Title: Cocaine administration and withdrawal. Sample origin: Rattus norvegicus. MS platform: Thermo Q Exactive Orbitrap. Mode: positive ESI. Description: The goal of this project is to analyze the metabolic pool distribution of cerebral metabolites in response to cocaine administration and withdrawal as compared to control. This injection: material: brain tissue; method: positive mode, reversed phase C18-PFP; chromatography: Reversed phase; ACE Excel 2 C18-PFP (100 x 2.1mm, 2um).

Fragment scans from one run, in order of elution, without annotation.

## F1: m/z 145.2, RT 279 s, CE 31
| m/z | rel. int. |
|---|---|
| 85.1 | 100 |
| 86.1 | 6 |
| 103.1 | 4 |
| 127.1 | 46 |

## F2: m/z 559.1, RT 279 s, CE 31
| m/z | rel. int. |
|---|---|
| 221.1 | 35 |
| 229.5 | 25 |
| 265.1 | 30 |
| 285.6 | 32 |
| 295.6 | 33 |
| 300.2 | 25 |
| 306.9 | 39 |
| 317.8 | 64 |
| 328.6 | 93 |
| 335.1 | 34 |
| 339.7 | 55 |
| 344.0 | 44 |
| 349.7 | 25 |
| 350.6 | 61 |
| 354.9 | 81 |
| 361.6 | 74 |
| 363.6 | 34 |
| 364.5 | 28 |
| 366.0 | 29 |
| 372.4 | 100 |
| 381.1 | 40 |
| 383.6 | 39 |
| 384.5 | 27 |
| 387.9 | 38 |
| 389.9 | 39 |
| 393.2 | 34 |
| 394.7 | 42 |
| 398.7 | 56 |
| 407.5 | 41 |
| 410.1 | 32 |
| 416.4 | 42 |
| 425.0 | 26 |
| 442.7 | 36 |
| 534.7 | 27 |
| 543.4 | 39 |
| 546.6 | 32 |

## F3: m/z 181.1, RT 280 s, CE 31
| m/z | rel. int. |
|---|---|
| 132.3 | 4 |
| 133.1 | 56 |
| 134.1 | 100 |
| 135.1 | 22 |
| 149.0 | 15 |
| 163.1 | 7 |

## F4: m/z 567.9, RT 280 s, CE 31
| m/z | rel. int. |
|---|---|
| 221.1 | 48 |
| 222.1 | 47 |
| 273.7 | 39 |
| 285.8 | 36 |
| 295.8 | 77 |
| 300.2 | 56 |
| 314.7 | 34 |
| 317.5 | 42 |
| 320.6 | 53 |
| 324.2 | 34 |
| 328.7 | 70 |
| 329.5 | 33 |
| 339.6 | 90 |
| 344.1 | 47 |
| 345.9 | 37 |
| 350.8 | 79 |
| 354.7 | 78 |
| 361.7 | 64 |
| 363.3 | 42 |
| 372.4 | 100 |
| 377.0 | 35 |
| 380.9 | 42 |
| 383.7 | 48 |
| 384.6 | 38 |
| 388.0 | 48 |
| 389.9 | 40 |
| 394.6 | 55 |
| 398.5 | 82 |
| 405.7 | 41 |
| 407.4 | 50 |
| 416.2 | 66 |
| 419.6 | 36 |
| 427.6 | 31 |
| 543.1 | 32 |
| 552.1 | 38 |
| 555.3 | 31 |

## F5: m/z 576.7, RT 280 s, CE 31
| m/z | rel. int. |
|---|---|
| 243.2 | 46 |
| 271.0 | 39 |
| 273.4 | 35 |
| 285.7 | 34 |
| 296.2 | 32 |
| 300.1 | 45 |
| 306.3 | 55 |
| 317.7 | 92 |
| 328.6 | 65 |
| 329.3 | 55 |
| 335.1 | 35 |
| 339.7 | 50 |
| 344.1 | 43 |
| 345.9 | 35 |
| 349.9 | 43 |
| 350.8 | 81 |
| 354.7 | 68 |
| 361.6 | 86 |
| 363.4 | 47 |
| 372.5 | 100 |
| 376.9 | 49 |
| 379.2 | 36 |
| 381.0 | 56 |
| 383.7 | 56 |
| 388.0 | 37 |
| 389.8 | 48 |
| 393.0 | 37 |
| 398.8 | 46 |
| 405.6 | 36 |
| 407.5 | 56 |
| 416.1 | 33 |
| 425.0 | 32 |
| 433.9 | 44 |
| 438.8 | 36 |
| 560.7 | 64 |
| 564.4 | 32 |

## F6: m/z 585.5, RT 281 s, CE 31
| m/z | rel. int. |
|---|---|
| 199.2 | 39 |
| 221.1 | 52 |
| 243.0 | 46 |
| 265.1 | 40 |
| 270.9 | 45 |
| 273.5 | 48 |
| 285.5 | 46 |
| 295.6 | 54 |
| 300.2 | 59 |
| 306.7 | 70 |
| 314.8 | 54 |
| 317.8 | 53 |
| 328.7 | 79 |
| 329.6 | 62 |
| 335.3 | 44 |
| 339.6 | 98 |
| 344.2 | 59 |
| 350.5 | 51 |
| 351.2 | 49 |
| 354.8 | 95 |
| 361.7 | 74 |
| 363.5 | 78 |
| 365.8 | 51 |
| 372.6 | 100 |
| 377.0 | 45 |
| 383.8 | 70 |
| 389.8 | 57 |
| 393.4 | 44 |
| 398.7 | 63 |
| 407.3 | 51 |
| 416.2 | 79 |
| 419.6 | 42 |
| 433.9 | 41 |
| 460.3 | 39 |
| 560.8 | 70 |
| 569.6 | 42 |

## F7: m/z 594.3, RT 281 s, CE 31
| m/z | rel. int. |
|---|---|
| 199.2 | 35 |
| 221.1 | 64 |
| 243.1 | 39 |
| 251.7 | 38 |
| 256.3 | 35 |
| 265.1 | 56 |
| 273.5 | 38 |
| 285.6 | 44 |
| 295.6 | 52 |
| 306.7 | 52 |
| 314.9 | 72 |
| 317.6 | 83 |
| 320.3 | 47 |
| 328.8 | 93 |
| 329.7 | 50 |
| 335.1 | 43 |
| 339.8 | 57 |
| 344.0 | 72 |
| 349.9 | 69 |
| 350.7 | 86 |
| 354.7 | 86 |
| 361.7 | 65 |
| 363.4 | 58 |
| 366.0 | 54 |
| 372.4 | 94 |
| 377.0 | 53 |
| 383.7 | 66 |
| 388.0 | 42 |
| 390.0 | 50 |
| 394.9 | 37 |
| 398.7 | 100 |
| 401.9 | 38 |
| 405.6 | 71 |
| 407.4 | 65 |
| 569.7 | 56 |
| 581.9 | 50 |

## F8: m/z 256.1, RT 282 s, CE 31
| m/z | rel. int. |
|---|---|
| 239.1 | 100 |

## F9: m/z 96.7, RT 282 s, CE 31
| m/z | rel. int. |
|---|---|
| 55.1 | 44 |
| 57.3 | 5 |
| 67.9 | 6 |
| 69.1 | 100 |
| 79.1 | 27 |
| 96.7 | 4 |

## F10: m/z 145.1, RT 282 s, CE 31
| m/z | rel. int. |
|---|---|
| 85.1 | 100 |
| 86.1 | 6 |
| 103.2 | 5 |
| 127.1 | 53 |

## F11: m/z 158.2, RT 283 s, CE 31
| m/z | rel. int. |
|---|---|
| 102.1 | 100 |
| 103.2 | 5 |
| 116.2 | 6 |

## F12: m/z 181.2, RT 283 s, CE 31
| m/z | rel. int. |
|---|---|
| 132.1 | 4 |
| 133.2 | 56 |
| 134.1 | 100 |
| 135.1 | 27 |
| 149.0 | 13 |
| 162.0 | 4 |
| 163.1 | 5 |

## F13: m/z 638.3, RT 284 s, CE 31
| m/z | rel. int. |
|---|---|
| 221.1 | 65 |
| 243.0 | 44 |
| 251.5 | 47 |
| 256.2 | 36 |
| 264.9 | 50 |
| 270.9 | 64 |
| 273.6 | 43 |
| 285.7 | 50 |
| 291.2 | 47 |
| 295.7 | 76 |
| 300.3 | 59 |
| 306.8 | 55 |
| 314.8 | 69 |
| 317.7 | 61 |
| 328.6 | 90 |
| 329.6 | 100 |
| 335.2 | 55 |
| 339.5 | 63 |
| 344.0 | 72 |
| 349.6 | 35 |
| 350.7 | 90 |
| 354.7 | 48 |
| 357.9 | 38 |
| 361.7 | 46 |
| 372.6 | 82 |
| 377.0 | 54 |
| 381.0 | 44 |
| 383.8 | 53 |
| 387.9 | 49 |
| 393.3 | 40 |
| 398.7 | 57 |
| 405.7 | 51 |
| 416.5 | 39 |
| 504.5 | 40 |
| 622.5 | 58 |
| 625.9 | 39 |

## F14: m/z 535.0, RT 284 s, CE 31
| m/z | rel. int. |
|---|---|
| 221.2 | 37 |
| 243.3 | 37 |
| 256.1 | 34 |
| 264.9 | 48 |
| 291.1 | 32 |
| 295.8 | 76 |
| 317.7 | 48 |
| 324.5 | 49 |
| 328.3 | 45 |
| 329.3 | 100 |
| 332.3 | 32 |
| 339.9 | 49 |
| 344.0 | 81 |
| 347.8 | 39 |
| 349.9 | 39 |
| 350.9 | 64 |
| 361.8 | 37 |
| 363.5 | 49 |
| 365.9 | 36 |
| 372.5 | 50 |
| 379.6 | 39 |
| 380.7 | 98 |
| 381.4 | 83 |
| 383.6 | 92 |
| 390.1 | 43 |
| 391.2 | 32 |
| 404.2 | 48 |
| 417.3 | 34 |
| 421.7 | 39 |
| 427.6 | 52 |
| 433.9 | 49 |
| 489.3 | 37 |
| 491.5 | 33 |
| 502.1 | 40 |
| 503.3 | 40 |
| 516.4 | 43 |

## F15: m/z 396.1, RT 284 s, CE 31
| m/z | rel. int. |
|---|---|
| 153.1 | 100 |
| 166.0 | 9 |
| 212.1 | 34 |
| 219.3 | 8 |
| 264.7 | 43 |
| 265.3 | 9 |
| 266.2 | 7 |
| 293.2 | 11 |
| 294.3 | 8 |
| 318.9 | 9 |
| 321.0 | 13 |
| 323.1 | 9 |
| 324.0 | 11 |
| 334.9 | 37 |
| 335.8 | 9 |
| 336.7 | 13 |
| 337.4 | 16 |
| 339.3 | 29 |
| 341.3 | 13 |
| 349.0 | 20 |
| 350.2 | 53 |
| 351.1 | 55 |
| 352.3 | 15 |
| 353.1 | 27 |
| 354.3 | 7 |
| 363.3 | 43 |
| 364.2 | 16 |
| 365.0 | 19 |
| 366.4 | 21 |
| 367.2 | 15 |
| 369.3 | 13 |
| 377.2 | 52 |
| 378.3 | 36 |
| 379.2 | 52 |
| 382.5 | 8 |
| 396.2 | 11 |

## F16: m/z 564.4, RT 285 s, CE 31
| m/z | rel. int. |
|---|---|
| 221.1 | 40 |
| 295.6 | 34 |
| 319.4 | 27 |
| 328.3 | 26 |
| 335.3 | 29 |
| 337.3 | 30 |
| 339.6 | 35 |
| 345.8 | 68 |
| 350.7 | 27 |
| 354.7 | 74 |
| 358.0 | 25 |
| 363.3 | 39 |
| 365.9 | 33 |
| 371.8 | 32 |
| 372.4 | 100 |
| 379.2 | 62 |
| 381.1 | 61 |
| 386.7 | 51 |
| 387.8 | 27 |
| 389.8 | 63 |
| 393.8 | 31 |
| 398.7 | 83 |
| 401.4 | 35 |
| 407.3 | 44 |
| 408.6 | 59 |
| 411.0 | 31 |
| 415.9 | 48 |
| 419.8 | 25 |
| 421.0 | 25 |
| 423.3 | 29 |
| 424.9 | 43 |
| 433.5 | 25 |
| 452.3 | 35 |
| 459.8 | 31 |
| 460.6 | 25 |
| 551.4 | 32 |

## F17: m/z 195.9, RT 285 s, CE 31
| m/z | rel. int. |
|---|---|
| 89.2 | 5 |
| 133.1 | 8 |
| 134.2 | 5 |
| 135.2 | 7 |
| 137.1 | 12 |
| 138.3 | 11 |
| 139.1 | 32 |
| 149.0 | 14 |
| 150.2 | 6 |
| 151.1 | 27 |
| 153.1 | 6 |
| 154.1 | 23 |
| 163.1 | 35 |
| 164.0 | 100 |
| 167.1 | 8 |
| 168.1 | 7 |
| 177.1 | 32 |
| 178.1 | 31 |
| 179.1 | 9 |

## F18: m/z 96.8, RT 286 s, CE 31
| m/z | rel. int. |
|---|---|
| 55.1 | 85 |
| 67.2 | 4 |
| 69.1 | 100 |
| 79.1 | 37 |

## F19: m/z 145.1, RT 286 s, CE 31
| m/z | rel. int. |
|---|---|
| 85.1 | 100 |
| 86.1 | 6 |
| 103.2 | 4 |
| 127.0 | 50 |

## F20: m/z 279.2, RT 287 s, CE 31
| m/z | rel. int. |
|---|---|
| 201.1 | 100 |
| 202.1 | 11 |
| 279.1 | 8 |

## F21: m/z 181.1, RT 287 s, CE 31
| m/z | rel. int. |
|---|---|
| 132.1 | 4 |
| 133.2 | 63 |
| 134.1 | 100 |
| 135.1 | 23 |
| 149.1 | 19 |
| 162.1 | 4 |
| 163.1 | 7 |

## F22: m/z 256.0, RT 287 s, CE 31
| m/z | rel. int. |
|---|---|
| 239.1 | 100 |

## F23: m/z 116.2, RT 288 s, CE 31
| m/z | rel. int. |
|---|---|
| 70.1 | 100 |
| 84.0 | 17 |

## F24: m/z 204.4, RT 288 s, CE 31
| m/z | rel. int. |
|---|---|
| 60.2 | 37 |
| 126.2 | 5 |
| 145.1 | 10 |
| 154.1 | 5 |
| 158.3 | 7 |
| 159.1 | 6 |
| 160.0 | 9 |
| 161.0 | 50 |
| 168.1 | 5 |
| 169.1 | 13 |
| 172.0 | 22 |
| 173.1 | 6 |
| 175.2 | 5 |
| 176.1 | 6 |
| 177.2 | 7 |
| 179.0 | 11 |
| 185.3 | 22 |
| 186.1 | 100 |
| 187.1 | 48 |
| 188.2 | 4 |

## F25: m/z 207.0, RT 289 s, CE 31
| m/z | rel. int. |
|---|---|
| 107.2 | 7 |
| 123.2 | 4 |
| 133.1 | 5 |
| 147.2 | 29 |
| 149.2 | 22 |
| 151.2 | 14 |
| 161.1 | 27 |
| 165.2 | 5 |
| 171.3 | 8 |
| 174.0 | 19 |
| 175.1 | 7 |
| 179.2 | 100 |
| 188.3 | 10 |
| 189.1 | 81 |

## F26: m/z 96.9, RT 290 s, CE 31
| m/z | rel. int. |
|---|---|
| 55.2 | 95 |
| 68.1 | 18 |
| 69.0 | 100 |
| 79.1 | 48 |
| 97.2 | 52 |

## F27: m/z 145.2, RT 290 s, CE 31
| m/z | rel. int. |
|---|---|
| 85.1 | 100 |
| 86.1 | 7 |
| 103.1 | 5 |
| 127.1 | 51 |

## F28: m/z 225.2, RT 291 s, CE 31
| m/z | rel. int. |
|---|---|
| 100.1 | 100 |
| 109.2 | 6 |
| 123.2 | 5 |
| 133.2 | 7 |
| 143.1 | 8 |
| 151.2 | 4 |
| 165.1 | 6 |
| 197.0 | 9 |
| 207.1 | 10 |
| 210.2 | 4 |

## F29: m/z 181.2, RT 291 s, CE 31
| m/z | rel. int. |
|---|---|
| 132.3 | 4 |
| 133.1 | 58 |
| 134.1 | 100 |
| 135.1 | 25 |
| 149.0 | 11 |
| 162.0 | 4 |
| 163.1 | 6 |

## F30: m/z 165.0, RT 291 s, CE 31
| m/z | rel. int. |
|---|---|
| 132.0 | 13 |
| 133.1 | 100 |
| 134.0 | 5 |
